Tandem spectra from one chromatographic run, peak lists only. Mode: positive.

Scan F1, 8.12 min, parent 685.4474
- intense: 685.4452
- faint: 103.0444, 115.0800, 117.0956, 131.0727, 147.0691, 157.1097, 172.0971, 175.1375, 186.1283, 233.1775, 255.1591, 313.2003, 331.2129, 361.1835, 389.2487, 419.2260, 429.2827, 447.2906, 477.2676, 505.3318, 535.3136, 593.3480, 594.3580, 649.4275, 651.3907, 652.3993, 656.9435

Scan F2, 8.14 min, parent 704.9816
- intense: 117.0958, 175.1362, 233.1781, 331.2143, 347.1658, 389.2527, 405.2138, 637.3810, 695.4128, 701.4720
- moderate: 99.0850, 103.0439, 108.0900, 115.0808, 131.0757, 157.1058, 186.1291, 249.1342, 255.1622, 313.2026, 371.2377, 447.2960, 463.2355, 679.4543, 700.9781, 701.3517, 701.9704, 702.3693

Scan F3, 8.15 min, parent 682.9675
- intense: 117.0959, 175.1369, 233.1778, 419.2259, 477.2645, 535.3028, 593.3505, 679.4517
- moderate: 103.0432, 115.0788, 119.0753, 131.0743, 147.0695, 157.1107, 176.1394, 186.1249, 205.1134, 255.1589, 313.2020, 331.2128, 361.1795, 389.2551, 447.2978, 505.3409, 651.3952, 656.4409, 679.9440, 681.4244

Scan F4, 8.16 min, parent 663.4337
- intense: 663.4315
- faint: 99.0858, 103.0438, 117.0962, 157.1091, 161.0877, 175.1371, 186.1294, 233.1733, 313.2021, 317.1583, 375.2008, 389.2517, 415.2310, 433.2390, 447.2877, 491.2847, 505.3377, 549.3270, 605.3422, 607.3712, 608.3646, 627.4240, 634.4251, 634.9297, 660.4527, 661.3475, 661.4659

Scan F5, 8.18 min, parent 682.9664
- intense: 103.0451, 115.0795, 117.0945, 175.1349, 186.1267, 419.2209, 593.3546, 656.4356, 679.4502, 679.9592
- moderate: 87.0487, 99.0844, 108.0894, 131.0733, 147.0714, 157.1046, 157.1247, 215.1628, 233.1765, 313.1937, 349.2600, 389.2516, 429.2888, 477.2652, 625.7367, 651.4008, 656.9344, 681.4237

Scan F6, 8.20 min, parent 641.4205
- intense: 641.4177
- faint: 108.0905, 117.0964, 131.0750, 157.1275, 175.1357, 313.2039, 331.1745, 331.2137, 389.2507, 429.2831, 447.2551, 447.2924, 505.3018, 581.3903, 581.7169, 582.0617, 586.3845, 605.9207, 612.4204, 612.9099, 613.4156, 638.0369, 638.3841, 639.0737

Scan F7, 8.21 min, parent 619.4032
- intense: 583.3947, 619.4033
- moderate: 131.0753, 337.2355, 583.8899, 584.3985
- faint: 117.0959, 157.1069, 279.2389, 385.2199, 389.2536, 447.2950, 461.2804, 505.3398, 616.3955, 617.4302

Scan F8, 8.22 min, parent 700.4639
- intense: 700.4633
- moderate: 117.0960, 131.0740, 175.1340, 186.1293, 663.4321, 663.9388, 664.4374, 696.9409
- faint: 87.0490, 99.0860, 215.1479, 233.1784, 234.1880, 313.2025, 371.2568, 389.2480, 463.2576, 579.3401, 698.9388

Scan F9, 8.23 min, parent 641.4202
- intense: 641.4182
- faint: 81.0373, 99.0867, 117.0595, 117.0949, 133.0883, 157.1087, 157.1250, 175.1374, 233.1772, 234.1817, 255.1579, 313.2018, 331.1702, 371.2423, 389.2166, 389.2516, 447.2682, 505.3003, 506.3038, 563.3329, 582.0472, 582.3696, 586.3893, 603.4125, 612.4130, 612.9229, 621.3828

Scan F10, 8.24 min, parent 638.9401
- intense: 117.0951, 131.0785, 157.1064, 175.1376, 233.1750, 389.2149, 389.2604, 447.2643, 505.3044, 563.3357, 581.3867, 612.4211, 612.9122, 635.4238, 635.7421, 636.0652
- moderate: 117.0620, 186.1263, 313.2047, 390.2197, 390.2523, 621.3906

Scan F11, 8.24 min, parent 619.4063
- intense: 619.4021
- moderate: 117.0986, 583.3940, 583.8970, 584.3975
- faint: 87.0494, 108.0903, 115.0771, 131.0752, 133.0896, 175.1397, 337.2336, 485.3574, 540.0074

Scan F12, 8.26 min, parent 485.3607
- intense: 485.3612
- moderate: 483.3847

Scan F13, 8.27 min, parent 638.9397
- intense: 99.0857, 117.0943, 233.1776, 389.2250, 389.2531, 447.2570, 447.2842, 505.2993, 581.2496, 612.4179, 612.9174, 621.3848, 635.4218, 635.9291, 636.3894, 637.3766
- moderate: 108.0912, 117.0546, 131.0731, 133.0957, 157.1226, 175.1361, 337.0257, 563.3293, 582.2522, 635.7452, 636.0656, 637.3021

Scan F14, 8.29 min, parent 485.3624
- intense: 485.3611
- moderate: 483.3797

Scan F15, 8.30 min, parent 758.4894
- intense: 758.4915
- moderate: 117.0960
- faint: 81.0363, 99.0839, 115.0801, 131.0719, 157.1079, 175.1367, 186.1273, 233.1788, 273.1897, 313.2033, 331.2085, 333.1529, 371.2458, 389.2492, 390.2520, 391.2040, 447.2928, 449.2373, 505.3344, 507.2852, 563.3843, 565.3163, 623.3597, 681.4046, 722.4853, 739.4459

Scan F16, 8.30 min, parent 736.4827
- intense: 736.4787
- faint: 81.0367, 87.0483, 99.0853, 103.0438, 108.0913, 115.0800, 117.0943, 157.1079, 157.1267, 175.1354, 186.1291, 215.1488, 233.1790, 313.2013, 331.2133, 347.1680, 389.2479, 405.2085, 447.2958, 463.2502, 505.3283, 521.2892, 579.3351, 637.3765, 695.4144, 696.4280, 707.4844

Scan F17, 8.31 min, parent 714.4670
- intense: 714.4655
- faint: 81.0373, 103.0429, 115.0801, 117.0954, 157.1268, 175.1367, 186.1275, 205.1107, 233.1766, 255.1647, 313.2051, 331.2054, 361.1866, 371.2438, 389.2513, 419.2259, 447.3020, 477.2688, 478.2750, 505.3431, 535.3109, 536.3077, 563.3718, 593.3495, 651.3914, 709.4414, 710.4371

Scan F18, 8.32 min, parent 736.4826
- intense: 736.4772
- faint: 89.0629, 99.0853, 103.0442, 117.0958, 157.1094, 157.1254, 175.1370, 186.1301, 215.1610, 233.1775, 313.2013, 331.2086, 347.1742, 389.2517, 390.2590, 405.2118, 447.2908, 463.2526, 505.3297, 521.2899, 563.3746, 564.3762, 579.3342, 580.3336, 637.3815, 695.4133, 708.4802

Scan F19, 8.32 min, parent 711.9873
- intense: 117.0954, 157.1241, 175.1361, 186.1277, 233.1770, 419.2281, 651.3870, 708.4681, 709.4370
- moderate: 87.0513, 99.0833, 103.0438, 108.0895, 115.0795, 205.1076, 291.2192, 361.1835, 371.2411, 389.2500, 447.2954, 477.2657, 505.3322, 535.3053, 563.3783, 593.3482, 685.4585, 685.9644, 710.4263

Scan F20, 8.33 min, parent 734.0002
- intense: 103.0435, 117.0954, 175.1364, 186.1288, 233.1767, 306.2827, 405.2141, 637.3766, 730.4904, 730.9884
- moderate: 89.0654, 99.0837, 101.1013, 108.0884, 157.1057, 157.1261, 307.2931, 371.2467, 389.2532, 447.2917, 463.2550, 521.2944, 563.3637, 579.3299, 621.4118, 695.4210, 707.9743, 732.4509

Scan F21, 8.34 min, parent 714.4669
- intense: 714.4661
- faint: 87.0497, 99.0855, 103.0435, 117.0956, 131.0731, 157.1079, 157.1256, 172.0956, 175.1367, 186.1296, 233.1775, 255.1595, 291.2188, 313.1986, 331.2156, 371.2392, 389.2493, 419.2248, 447.2926, 477.2710, 535.3155, 593.3460, 621.4267, 651.3953, 685.4617, 709.4453, 710.4403

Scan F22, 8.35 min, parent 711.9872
- intense: 99.0856, 108.0901, 117.0956, 175.1367, 361.1887, 389.2516, 419.2243, 535.3092, 593.3533, 651.3942, 708.4697, 708.7950, 709.1177, 709.4390
- moderate: 103.0427, 115.0836, 157.1233, 186.1283, 205.1086, 215.1494, 233.1736, 331.2159, 447.2842, 477.2674, 505.3323, 685.4596, 685.9625, 708.9888

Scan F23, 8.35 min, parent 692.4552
- intense: 692.4514
- faint: 103.0439, 108.0942, 115.0801, 117.0941, 131.0754, 157.1092, 161.0875, 175.1370, 179.1018, 186.1272, 233.1786, 313.2011, 317.1586, 375.1977, 389.2495, 433.2383, 447.2973, 491.2830, 505.3380, 549.3188, 607.3674, 634.7444, 635.0804, 665.4024, 689.0996, 689.7787, 690.4292

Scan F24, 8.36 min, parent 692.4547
- intense: 692.4529
- faint: 87.0489, 99.0865, 103.0449, 117.0959, 157.1085, 157.1265, 175.1365, 186.1284, 215.1493, 233.1779, 255.1589, 331.2080, 371.2429, 375.2046, 389.2525, 433.2389, 447.2917, 491.2879, 505.3368, 549.3242, 550.3292, 607.3676, 663.4473, 664.4521, 665.4077, 666.4224, 689.4343

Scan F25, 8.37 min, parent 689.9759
- intense: 117.0962, 175.1374, 375.2076, 389.2529, 607.3756, 665.4139
- moderate: 99.0834, 103.0421, 137.1094, 157.1081, 157.1278, 161.0858, 186.1259, 233.1806, 291.2192, 313.2002, 433.2398, 447.2990, 491.2834, 505.3307, 549.3198, 608.3769, 630.4175, 663.4520, 663.9432, 686.4686, 687.4736, 688.4089

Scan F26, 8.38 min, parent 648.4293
- intense: 612.4158, 648.4288
- moderate: 131.0747, 175.1363, 612.9144, 613.4237, 645.4153, 645.7521, 646.0871
- faint: 87.0496, 117.0943, 233.1771, 331.2107, 389.2546, 429.2812, 447.2892, 461.2878, 505.3364, 586.3892, 586.7224, 587.0588, 590.7233, 613.9139, 646.4296, 646.4705

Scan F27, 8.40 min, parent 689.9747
- intense: 117.0953, 175.1368, 375.2022, 389.2555, 607.3683, 665.4138, 686.4632
- moderate: 87.0485, 89.0646, 99.0840, 103.0422, 118.0987, 133.0912, 157.1271, 161.0843, 186.1252, 219.1248, 233.1775, 313.2046, 433.2446, 491.2900, 550.3245, 630.0845, 634.7565, 663.4564, 685.9738, 686.9759, 687.4803

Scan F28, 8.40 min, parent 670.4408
- intense: 670.4408
- faint: 87.0499, 99.0859, 117.0968, 131.0730, 137.1118, 157.1215, 175.1394, 186.1273, 233.1748, 313.2010, 331.2113, 389.2220, 389.2484, 447.2624, 505.3056, 505.3383, 563.3681, 615.4164, 642.9501

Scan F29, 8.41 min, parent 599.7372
- intense: 87.0495, 115.0812, 117.0956, 133.0905, 175.1367, 313.2016, 331.2104, 389.2550, 447.2921, 481.2534, 505.3381, 539.3118, 542.3621, 563.3724, 597.3417
- moderate: 157.1060, 183.1158, 233.1797, 371.2430, 390.2594, 426.2581, 448.3054, 455.2834, 598.0327

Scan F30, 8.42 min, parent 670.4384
- intense: 670.4391
- faint: 81.0340, 87.0482, 99.0866, 117.0585, 117.0959, 157.1041, 157.1271, 175.0997, 175.1378, 233.1774, 291.2175, 313.1969, 331.2101, 389.2183, 389.2501, 390.2557, 447.2526, 447.2914, 505.2962, 563.3412, 610.0737, 621.3872, 622.3817, 641.4318, 641.9334, 642.4532, 668.4055

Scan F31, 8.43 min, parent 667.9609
- intense: 99.0856, 117.0953, 175.1365, 389.2197, 447.2601, 641.4371, 664.7692, 665.0988, 665.4338
- moderate: 87.0498, 115.0807, 117.0586, 157.1080, 157.1262, 186.1270, 233.1779, 255.1578, 389.2535, 487.3214, 505.3201, 563.3365, 605.7448, 621.3865, 641.9415, 642.4541, 664.4517, 665.3617, 665.7662

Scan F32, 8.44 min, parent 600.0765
- intense: 117.0946, 175.1354, 371.2389, 447.2956, 455.7838, 539.3067, 563.3726, 597.3508
- moderate: 87.0495, 115.0788, 177.1145, 233.1800, 313.2037, 331.2062, 389.2503, 390.2547, 484.2932, 542.3311, 542.8511, 597.0423, 598.3671, 598.4299

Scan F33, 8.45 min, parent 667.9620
- intense: 117.0966, 175.1371, 447.2603, 664.7673, 665.0970, 665.4340, 665.7736
- moderate: 99.0832, 115.0784, 117.0589, 157.1272, 175.1056, 186.1301, 233.1802, 313.1992, 389.2176, 389.2512, 447.2963, 505.3137, 563.3401, 610.0677, 610.4156, 621.3847, 641.4359, 641.9458, 664.4517, 664.9443, 666.0936

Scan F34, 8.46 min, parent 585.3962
- intense: 89.0651, 99.0851, 117.0957, 133.0918, 157.1103, 157.1256, 175.1384, 331.2118, 389.2570, 447.2952, 505.3367, 563.3752, 578.8751, 582.0272, 582.3870, 583.4033

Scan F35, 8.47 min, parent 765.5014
- intense: 765.5016
- faint: 87.0494, 99.0856, 103.0430, 108.0913, 117.0963, 157.1046, 157.1273, 163.1015, 175.1361, 186.1271, 233.1800, 331.2272, 389.2521, 405.2146, 429.2808, 447.2973, 463.2573, 505.3343, 521.2927, 563.3770, 579.3439, 621.4188, 637.3810, 695.4240, 729.4824, 736.5013, 753.4551

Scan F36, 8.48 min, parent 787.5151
- intense: 787.5140
- moderate: 117.0953
- faint: 87.0480, 99.0855, 103.0442, 133.0900, 157.1070, 175.1365, 186.1278, 207.1274, 233.1802, 235.1219, 313.2029, 331.2129, 333.1521, 371.2441, 389.2530, 429.2849, 445.2752, 447.2977, 449.2405, 505.3333, 507.2798, 565.3268, 623.3588, 681.4119, 739.4523, 740.4565

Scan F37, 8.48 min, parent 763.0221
- intense: 99.0857, 103.0430, 117.0954, 157.1278, 175.1365, 233.1778, 579.3350, 695.4189, 759.5073
- moderate: 81.0359, 87.0489, 118.0992, 131.0748, 176.1402, 186.1310, 313.1984, 347.1682, 389.2545, 405.2122, 447.2974, 463.2552, 521.2985, 563.3737, 621.4183, 637.3692, 638.3756, 753.4577, 760.0074

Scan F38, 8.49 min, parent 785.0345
- intense: 117.0958, 175.1369, 233.1805, 781.0200, 781.5227, 782.0286
- moderate: 87.0506, 99.0856, 103.0442, 115.0798, 133.0909, 157.1061, 157.1283, 158.0792, 186.1271, 371.2450, 389.2566, 391.1943, 447.2915, 505.3380, 507.2717, 565.3168, 621.4186, 623.3685, 681.4063, 739.4531, 740.4478, 782.5251

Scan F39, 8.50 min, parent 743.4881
- intense: 743.4868
- moderate: 117.0951
- faint: 81.0360, 99.0852, 103.0448, 115.0808, 157.1079, 157.1259, 175.1362, 186.1295, 215.1466, 233.1764, 255.1590, 313.2026, 331.2076, 371.2440, 389.2510, 419.2265, 420.2273, 447.2894, 477.2688, 505.3441, 535.3088, 563.3735, 593.3535, 651.3998, 709.4322, 710.4304

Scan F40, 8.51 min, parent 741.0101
- intense: 117.0957, 157.1257, 175.1365, 186.1277, 233.1776, 313.2032, 389.2494, 447.2957, 737.4979
- moderate: 81.0371, 99.0879, 103.0437, 115.0798, 147.0690, 157.1088, 215.1474, 331.2122, 361.1877, 419.2236, 438.2914, 467.3151, 477.2795, 505.3409, 563.3829, 621.4202, 651.3921, 709.4339, 738.0010

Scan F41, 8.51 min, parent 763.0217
- intense: 117.0948, 157.1092, 157.1269, 175.1370, 233.1776, 347.1672, 521.2899, 759.5172, 760.0162
- moderate: 87.0495, 99.0857, 103.0440, 115.0802, 186.1257, 215.1475, 313.2006, 389.2525, 447.2939, 463.2500, 505.3293, 563.3815, 579.3362, 637.3740, 695.4137, 696.4186, 753.4595, 759.8515, 760.5197

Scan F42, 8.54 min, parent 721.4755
- intense: 721.4719
- faint: 99.0858, 103.0441, 108.0908, 115.0789, 117.0953, 133.0899, 157.1098, 161.0845, 175.1377, 176.1368, 186.1259, 233.1751, 313.1999, 331.2108, 371.2416, 375.2015, 389.2556, 433.2439, 447.2896, 491.2846, 505.3331, 549.3279, 563.3806, 607.3657, 665.4086, 718.4584, 719.1285

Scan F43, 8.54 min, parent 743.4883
- intense: 743.4862
- faint: 87.0485, 99.0851, 103.0451, 115.0790, 117.0941, 157.1051, 157.1253, 175.1354, 177.1173, 186.1268, 233.1783, 255.1607, 273.1829, 313.1996, 331.2101, 361.1842, 389.2539, 419.2286, 447.2923, 477.2680, 505.3350, 535.3074, 563.3766, 593.3411, 621.4208, 651.3895, 709.4383

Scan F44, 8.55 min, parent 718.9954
- intense: 87.0492, 99.0849, 103.0434, 115.0797, 117.0957, 157.1080, 157.1277, 175.1370, 186.1290, 233.1802, 331.2155, 375.2051, 389.2496, 433.2440, 549.3250, 715.4698
- moderate: 108.0903, 133.0893, 371.2455, 447.2908, 491.2842, 505.3311, 563.3819, 607.3672, 665.4128, 692.4728, 692.9704, 717.4390

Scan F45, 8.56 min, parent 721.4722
- intense: 721.4741
- faint: 99.0851, 115.0794, 117.0948, 133.0900, 157.1075, 161.0831, 175.1372, 186.1262, 215.1498, 233.1770, 291.2155, 371.2378, 375.1973, 389.2542, 433.2445, 447.2932, 491.2868, 505.3343, 549.3252, 607.3296, 607.3643, 665.4109, 692.4784, 718.4542, 718.7267, 718.7817, 719.8131

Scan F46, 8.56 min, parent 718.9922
- intense: 99.0871, 117.0961, 175.1367, 233.1763, 389.2517, 433.2433, 549.3230, 607.3616, 715.4785, 715.9808
- moderate: 87.0475, 103.0432, 115.0805, 157.1108, 161.0848, 186.1270, 371.2404, 375.2034, 434.2429, 447.2993, 491.2814, 505.3344, 563.3734, 608.3682, 665.4063, 666.4182, 692.4535, 699.7950

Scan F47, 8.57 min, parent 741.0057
- intense: 117.0944, 737.4962
- moderate: 87.0488, 99.0834, 103.0445, 115.0816, 157.1267, 175.1384, 215.1460, 233.1753, 255.1591, 291.2182, 371.2438, 389.2499, 409.7767, 419.2320, 438.2946, 447.2950, 467.3117, 496.3288, 505.3358, 563.3738, 621.4173, 709.4313, 736.9994, 737.9844, 738.4971, 739.4631

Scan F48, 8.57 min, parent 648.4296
- intense: 648.4248
- moderate: 117.0952, 233.1818, 389.2491, 590.7335, 612.4153, 612.9218, 613.4179, 645.4048
- faint: 87.0496, 89.0647, 99.0861, 175.1357, 331.2136, 385.2225, 391.2310, 429.2859, 447.2975, 448.3028, 461.2752, 505.3315, 563.3804, 591.0472, 613.9143, 621.4230, 627.3611, 645.0729, 646.3938

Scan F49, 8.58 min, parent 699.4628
- intense: 699.4612
- faint: 87.0493, 89.0651, 99.0864, 117.0576, 117.0950, 133.0907, 144.0807, 157.1273, 175.1349, 186.1297, 215.1423, 233.1793, 331.2103, 389.2156, 447.2539, 447.2944, 505.3002, 563.3483, 621.3958, 639.4254, 639.7574, 640.0930, 670.9609, 679.4402, 696.4334, 697.4283, 697.7637

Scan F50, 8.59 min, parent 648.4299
- intense: 648.4265
- moderate: 117.0976, 233.1753, 389.2522, 505.3361, 612.4141, 612.9167, 645.0736, 645.4163, 645.4709, 645.7376
- faint: 99.0844, 175.1368, 188.1066, 331.2072, 367.2435, 371.2375, 447.2942, 461.2745, 577.3611, 613.4202, 613.9199, 615.3817, 635.3870, 644.4099, 644.7505, 646.3939, 646.4834

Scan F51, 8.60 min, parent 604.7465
- intense: 89.0660, 117.0967, 133.0869, 175.1357, 233.1773, 313.1969, 331.2094, 389.2564, 437.2416, 447.2936, 495.2773, 505.3413, 520.3188, 563.3763, 601.3922, 601.7139
- moderate: 87.0492, 144.0802, 157.1062, 371.2416, 375.2292, 447.2440, 483.2890, 491.3117, 503.3253, 506.3429, 549.3488, 553.3288

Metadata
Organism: Mus musculus
MS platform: impact
Time: day 10 post-infection
Latitude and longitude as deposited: 32.84 N, 117.26 W
Material: feces
Treatment: Trypanosoma cruzi infection (CL+Luc)
Health: Chagas disease (infected)
Method: LC-MS C18 positive ESI, maXis Impact
Extract: 50% methanol
Infection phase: post
